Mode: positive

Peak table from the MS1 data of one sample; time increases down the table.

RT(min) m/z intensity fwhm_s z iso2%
3.36 102.019 6.5e0 5 - -
3.38 190.056 1.4e1 4 - -
3.38 182.983 1.0e1 4 - -
3.38 114.087 9.1e0 4 - -
3.38 169.992 6.8e0 6 - -
3.39 145.097 6.7e0 4 - -
3.40 102.093 1.8e1 12 - -
3.40 112.015 1.4e1 8 - -
3.43 128.955 4.6e1 21 - -
3.44 110.019 9.1e0 4 - -
3.46 787.230 3.2e1 3 - -
3.48 158.006 1.8e1 7 - -
3.49 263.132 8.1e0 5 - -
3.49 185.984 7.1e0 5 - -
3.50 374.228 1.3e1 2 - -
3.50 156.973 8.1e0 4 - -
3.54 112.960 1.0e1 13 - -
3.55 127.076 2.6e1 3 - -
3.55 163.097 2.1e1 2 - -
3.55 379.066 1.6e1 3 - -
3.56 111.019 2.8e1 16 - -
3.56 233.987 2.7e1 4 - -
3.56 115.967 1.1e1 9 - -
3.58 186.957 2.9e1 10 - -
3.58 159.968 7.5e0 4 - -
3.59 147.045 8.1e0 5 - -
3.59 141.960 5.5e1 25 - -
3.59 128.950 4.4e1 4 - -
3.59 111.022 3.3e1 4 - -
3.59 584.850 1.0e1 5 - -
3.60 563.140 5.4e1 3 - -
3.60 436.177 2.8e1 4 - -
3.60 607.605 2.8e1 3 - -
3.60 145.934 1.3e1 4 - -
3.61 603.133 3.6e1 2 - -
3.61 597.139 1.5e1 4 - -
3.61 143.040 6.5e0 2 - -
3.62 613.143 5.2e1 5 - -
3.62 114.972 7.1e0 4 - -
3.63 100.506 9.1e0 3 - -
3.66 177.053 4.9e1 3 - -
3.66 100.511 7.1e0 3 - -
3.68 128.954 4.8e1 16 - -
3.69 436.183 1.7e1 5 - -
3.69 100.507 1.2e1 5 - -
3.69 212.169 7.1e0 2 - -
3.69 111.522 6.3e0 3 - -
3.71 111.018 2.6e1 8 - -
3.73 186.960 2.9e1 13 - -
3.75 158.006 2.1e1 6 - -
3.77 112.016 1.6e1 14 - -
3.77 743.216 1.3e1 7 - -
3.77 110.019 1.0e1 5 - -
3.78 265.158 3.9e1 2 - -
3.78 112.961 9.7e0 6 - -
3.78 201.004 7.7e0 5 - -
3.81 680.076 4.9e1 3 - -
3.81 1214.218 3.7e1 4 1 -
3.81 1162.296 2.6e1 2 - -
3.81 634.569 1.8e1 5 - -
3.81 675.084 1.6e1 4 - -
3.81 676.084 1.5e1 2 - -
3.81 115.967 1.1e1 9 - -
3.81 579.143 4.5e1 4 - -
3.81 634.057 3.0e1 2 - -
3.81 925.133 1.1e1 4 - -
3.81 169.981 8.1e0 4 - -
3.83 114.976 9.1e0 4 - -
3.84 727.199 2.8e1 4 - -
3.84 117.935 1.0e1 3 - -
3.86 1161.311 5.9e1 6 - -
3.86 406.165 3.4e1 6 - -
3.86 186.955 2.5e1 5 - -
3.86 318.035 2.2e1 6 - -
3.86 584.622 1.2e1 5 - -
3.87 341.144 1.3e1 3 - -
3.88 619.082 1.9e1 4 - -
3.88 110.015 1.2e1 5 - -
3.88 115.963 9.1e0 5 - -
3.90 159.961 9.7e0 2 - -
3.92 524.164 1.4e1 3 - -
3.92 111.989 1.0e1 3 - -
3.92 1275.245 5.8e1 3 - -
3.92 633.143 4.1e1 4 - -
3.93 333.037 1.5e1 5 - -
3.94 609.150 5.4e1 4 - -
3.96 117.935 9.1e0 4 - -
3.96 102.015 7.1e0 5 - -
3.97 186.956 2.6e1 14 - -
3.97 201.013 9.1e0 4 - -
3.97 177.053 1.2e1 3 - -
3.97 648.271 9.1e0 3 - -
3.98 112.956 9.0e0 5 - -
3.99 102.092 1.7e1 7 - -
3.99 145.932 1.5e1 4 - -
4.00 141.960 5.0e1 28 - -
4.00 435.970 2.9e1 5 - -
4.02 128.952 5.4e1 13 - -
4.03 158.002 1.5e1 7 - -
4.03 653.308 2.8e1 4 - -
4.03 610.275 1.6e1 5 - -
4.03 127.074 1.6e1 2 - -
4.03 112.019 1.1e1 5 - -
4.03 112.964 1.0e1 5 - -
4.05 186.961 2.4e1 7 - -
4.06 587.147 2.6e1 3 - -
4.06 115.964 1.1e1 8 - -
4.06 603.112 8.1e0 3 - -
4.07 568.159 4.4e1 3 - -
4.07 433.110 1.4e1 4 - -
4.08 451.131 1.4e1 3 - -
4.09 434.018 6.0e1 3 - -
4.10 169.983 9.1e0 4 - -
4.13 151.040 2.6e1 3 - -
4.14 128.955 3.5e1 4 - -
4.14 111.019 3.3e1 23 - -
4.14 158.002 1.7e1 6 - -
4.14 708.064 9.1e0 5 - -
4.14 137.985 8.1e0 4 - -
4.15 610.268 2.7e1 5 - -
4.15 145.930 8.4e0 6 - -
4.16 587.145 5.2e1 4 - -
4.16 1182.222 4.8e1 2 - -
4.16 619.076 4.1e1 4 - -
4.16 1129.318 3.5e1 3 - -
4.16 100.510 1.5e1 7 - -
4.17 587.134 4.4e1 4 - -
4.17 592.113 4.2e1 3 - -
4.17 1184.231 1.9e1 2 - -
4.17 156.964 7.1e0 4 - -
4.18 330.548 2.6e1 5 - -
4.19 111.982 1.7e1 7 - -
4.19 375.134 7.1e0 6 - -
4.19 112.968 9.7e0 6 - -
4.21 596.177 5.5e1 3 - -
4.21 169.980 9.8e0 3 - -
4.22 115.966 2.1e1 3 - -
4.24 112.016 1.4e1 8 - -
4.25 186.955 3.1e1 3 - -
4.27 168.068 1.1e1 4 - -
4.28 651.086 3.2e1 4 - -
4.28 599.175 2.8e1 4 - -
4.28 1245.254 1.7e1 2 - -
4.28 111.976 9.1e0 3 - -
4.28 102.013 8.1e0 4 - -
4.28 1212.303 7.1e0 2 - -
4.29 112.958 1.3e1 6 - -
4.29 346.225 1.2e1 3 - -
4.29 1240.224 8.1e0 3 - -
4.31 577.148 2.1e1 2 - -
4.31 159.963 9.4e0 6 - -
4.33 186.958 2.8e1 4 - -
4.34 111.986 1.7e1 7 - -
4.34 110.019 1.6e1 5 - -
4.34 593.161 1.3e1 6 - -
4.36 128.953 4.9e1 16 - -
4.36 239.132 2.0e1 3 - -
4.36 114.968 1.2e1 5 - -
4.36 130.006 1.2e1 4 - -
4.37 147.044 1.7e1 3 - -
4.37 102.011 7.1e0 2 - -
4.38 812.119 1.6e1 3 - -
4.40 197.085 1.8e1 3 - -
4.40 762.212 1.2e1 4 - -
4.41 788.975 8.1e0 3 - -
4.41 802.188 2.0e1 2 - -
4.41 663.141 2.0e1 3 - -
4.41 785.200 1.8e1 4 - -
4.41 1381.377 1.1e1 3 - -
4.41 249.043 7.1e0 5 - -
4.42 1302.264 5.1e1 2 1 -
4.42 841.134 4.1e1 4 - -
4.42 177.052 1.5e1 4 - -
4.43 647.163 5.2e1 4 - -
4.43 1465.323 1.4e1 3 - -
4.43 159.964 1.0e1 3 - -
4.46 579.177 3.7e1 6 - -
4.46 115.964 1.3e1 9 - -
4.47 579.170 3.3e1 6 - -
4.47 248.980 8.1e0 4 - -
4.49 186.957 3.2e1 5 - -
4.49 611.157 2.4e1 6 - -
4.49 102.090 1.9e1 13 - -
4.49 593.151 1.6e1 5 - -
4.50 801.227 2.6e1 5 - -
4.50 117.938 8.1e0 10 - -
4.51 128.954 4.8e1 11 - -
4.51 771.212 2.3e1 4 - -
4.51 100.509 1.4e1 10 - -
4.52 515.253 1.0e1 2 - -
4.52 596.179 3.2e1 9 - -
4.54 154.996 3.2e1 5 - -
4.54 565.158 1.1e1 4 - -
4.54 778.105 9.1e0 2 - -
4.55 110.019 1.9e1 7 - -
4.57 757.209 5.7e1 3 - -
4.58 787.211 5.6e1 4 - -
4.58 156.971 9.1e0 5 - -
4.59 111.020 4.2e1 25 - -
4.59 186.961 3.1e1 8 - -
4.59 788.203 2.2e1 4 - -
4.59 316.229 1.2e1 2 - -
4.61 143.964 1.1e1 3 - -
4.63 107.072 9.1e0 3 - -
4.63 163.138 9.9e0 4 - -
4.64 347.162 1.8e1 4 - -
4.65 358.145 4.6e1 3 - -
4.65 669.175 4.4e1 4 1 -
4.65 137.061 1.7e1 4 - -
4.65 594.152 1.7e1 4 - -
4.65 111.986 1.7e1 6 - -
4.66 543.190 2.3e1 4 - -
4.67 787.214 5.9e1 3 - -
4.67 186.956 2.8e1 3 - -
4.68 112.960 1.4e1 4 - -
4.68 155.973 7.6e0 6 - -
4.69 540.255 1.6e1 5 - -
4.69 139.993 6.2e0 5 - -
4.70 577.152 2.1e1 9 - -
4.71 100.512 1.6e1 4 - -
4.73 110.019 1.8e1 11 - -
4.74 831.231 1.6e1 4 - -
4.74 158.007 2.1e1 10 - -
4.75 479.121 5.6e1 3 - -
4.76 480.138 1.2e1 3 - -
4.77 154.998 2.3e1 5 - -
4.77 801.239 2.1e1 3 - -
4.77 241.888 7.1e0 3 - -
4.81 186.957 2.6e1 4 - -
4.81 112.959 1.1e1 5 - -
4.82 577.158 2.2e1 5 - -
4.82 115.966 1.4e1 5 - -
4.83 429.072 1.6e1 5 - -
4.84 854.140 5.7e1 4 - -
4.85 159.962 1.4e1 5 - -
4.85 429.566 9.1e0 5 - -
4.85 793.192 3.4e1 5 - -
4.85 678.099 3.1e1 4 - -
4.85 147.042 2.5e1 3 - -
4.85 823.217 2.4e1 4 - -
4.85 1571.418 1.6e1 2 - -
4.85 777.824 8.7e0 4 - -
4.85 117.931 7.1e0 6 - -
4.86 796.122 1.5e1 4 - -
4.87 825.623 9.1e0 3 - -
4.87 819.227 7.1e0 5 - -
4.88 826.130 2.8e1 4 - -
4.88 649.079 1.8e1 3 - -
4.89 793.201 3.3e1 5 - -
4.89 386.125 1.4e1 3 - -
4.89 387.131 7.1e0 2 - -
4.90 145.931 1.2e1 4 - -
4.90 347.081 5.4e1 3 - -
4.91 385.130 3.8e1 4 - -
4.91 509.144 2.7e1 3 - -
4.93 789.219 7.1e0 6 - -
4.95 577.163 2.5e1 3 - -
4.95 114.971 1.4e1 5 - -
4.95 594.265 1.3e1 3 - -
4.95 110.022 1.0e1 5 - -
4.96 207.069 2.5e1 3 - -
4.96 100.510 1.1e1 10 - -
4.96 159.970 1.5e1 5 - -
4.96 158.003 1.4e1 5 - -
4.97 102.091 1.9e1 19 - -
4.97 139.025 9.1e0 5 - -
4.99 143.966 9.1e0 5 - -
4.99 102.016 8.1e0 3 - -
4.99 596.180 7.1e0 4 - -
5.00 182.979 1.5e1 6 - -
5.00 169.981 1.3e1 4 - -
5.01 671.188 3.2e1 4 1 -
5.02 642.223 1.6e1 4 - -
5.03 569.316 4.1e1 4 - -
5.04 186.960 3.6e1 5 - -
5.04 111.985 2.3e1 7 - -
5.05 112.016 2.3e1 18 - -
5.07 115.967 1.3e1 8 - -
5.08 201.005 1.0e1 3 - -
5.08 169.984 7.8e0 5 - -
5.08 137.986 6.8e0 3 - -
5.09 130.968 5.8e1 68 - -
5.09 139.027 6.7e0 4 - -
5.10 145.931 1.2e1 7 - -
5.10 479.120 6.2e0 4 - -
5.11 110.019 2.0e1 13 - -
5.12 351.075 1.9e1 3 - -
5.12 307.102 8.1e0 3 - -
5.12 317.037 4.9e1 3 - -
5.12 117.965 7.1e0 2 - -
5.13 787.210 2.5e1 4 - -
5.13 130.005 8.1e0 7 - -
5.14 801.232 6.0e1 3 - -
5.15 114.974 1.6e1 7 - -
5.15 126.963 8.1e0 5 - -
5.16 186.956 3.3e1 4 - -
5.17 184.983 7.1e0 3 - -
5.18 128.953 5.7e1 31 - -
5.19 159.965 1.4e1 8 - -
5.19 315.228 1.1e1 2 - -
5.20 112.018 1.7e1 4 - -
5.21 100.506 1.3e1 6 - -
5.21 149.948 7.1e0 3 - -
5.24 201.005 1.0e1 6 - -
5.25 128.954 4.4e1 8 - -
5.25 861.209 3.2e1 3 - -
5.26 114.971 1.8e1 6 - -
5.27 141.959 5.5e1 11 - -
5.29 1530.311 1.6e1 2 - -
5.30 592.057 5.0e1 6 - -
5.30 522.245 3.3e1 4 - -
5.30 829.183 3.1e1 4 - -
5.30 525.128 2.9e1 3 - -
5.30 145.930 1.2e1 3 - -
5.30 143.961 8.1e0 5 - -
5.32 214.183 5.9e1 4 - -
5.33 214.179 5.0e1 4 - -
5.34 133.104 1.9e1 4 - -
5.34 149.132 8.1e0 3 - -
5.35 195.140 2.1e1 4 - -
5.35 307.086 9.1e0 2 - -
5.36 159.970 9.1e0 3 - -
5.40 112.015 2.6e1 9 - -
5.40 169.975 1.1e1 5 - -
5.41 141.962 5.5e1 9 - -
5.42 184.997 8.1e0 7 - -
5.43 102.090 1.5e1 4 - -
5.44 102.010 7.1e0 9 - -
5.45 112.960 1.4e1 7 - -
5.45 111.984 2.7e1 5 - -
5.49 115.962 1.9e1 4 - -
5.51 745.207 2.9e1 5 - -
5.51 747.218 8.1e0 4 - -
5.52 331.087 2.4e1 5 - -
5.52 177.060 9.1e0 5 - -
5.52 771.230 8.1e0 6 - -
5.53 754.258 5.1e1 3 - -
5.54 141.961 5.9e1 18 - -
5.54 241.890 9.8e0 2 - -
5.54 396.066 7.2e0 5 - -
5.55 755.249 2.3e1 4 - -
5.55 761.217 1.2e1 3 - -
5.55 177.060 9.1e0 5 - -
5.55 185.991 9.1e0 5 - -
5.56 127.041 6.4e0 4 - -
5.56 110.018 2.2e1 23 - -
5.56 145.933 1.5e1 9 - -
5.57 112.020 2.4e1 7 - -
5.58 117.941 6.9e0 4 - -
5.59 100.509 1.4e1 18 - -
5.61 102.090 1.4e1 8 - -
5.62 111.522 8.1e0 7 - -
5.63 110.018 1.9e1 16 - -
5.64 184.978 8.4e0 6 - -
5.65 599.299 2.6e1 4 - -
5.65 100.510 1.3e1 7 - -
5.65 111.518 1.1e1 6 - -
5.65 563.284 1.0e1 5 - -
5.67 158.004 2.4e1 13 - -
5.67 241.883 1.1e1 5 - -
5.68 102.094 2.1e1 20 - -
5.68 145.929 1.6e1 7 - -
5.68 405.129 1.1e1 5 - -
5.68 177.054 6.4e0 6 - -
5.69 169.978 1.3e1 5 - -
5.70 493.133 1.3e1 4 - -
5.72 115.967 1.7e1 7 - -
5.73 112.962 1.3e1 4 - -
5.73 128.953 6.0e1 32 - -
5.73 126.958 9.1e0 5 - -
5.75 130.012 9.1e0 4 - -
5.76 201.005 9.1e0 3 - -
5.77 169.975 9.1e0 4 - -
5.78 213.149 2.8e1 3 - -
5.78 330.071 1.1e1 4 - -
5.78 114.970 1.0e1 12 - -
5.78 111.519 7.1e0 5 - -
5.79 271.185 9.1e0 4 - -
5.81 112.963 1.2e1 4 - -
5.82 579.145 4.4e1 3 - -
5.83 100.510 1.8e1 5 - -
5.84 111.522 1.0e1 4 - -
5.84 169.978 1.7e1 3 - -
5.85 102.015 8.4e0 6 - -
5.85 112.958 8.1e0 3 - -
5.86 139.982 1.3e1 6 - -
5.88 115.969 1.6e1 5 - -
5.88 100.508 1.4e1 7 - -
5.89 158.002 1.5e1 7 - -
5.89 233.980 1.1e1 3 - -
5.90 184.987 8.3e0 5 - -
5.94 1138.791 7.1e0 6 - -
5.97 130.003 8.5e0 7 - -
5.98 102.094 1.8e1 5 - -
5.98 241.888 1.4e1 3 - -
5.99 110.017 2.0e1 8 - -
6.00 112.018 3.0e1 26 - -
6.01 100.508 1.5e1 7 - -
6.01 114.968 1.1e1 5 - -
6.01 117.933 8.1e0 4 - -
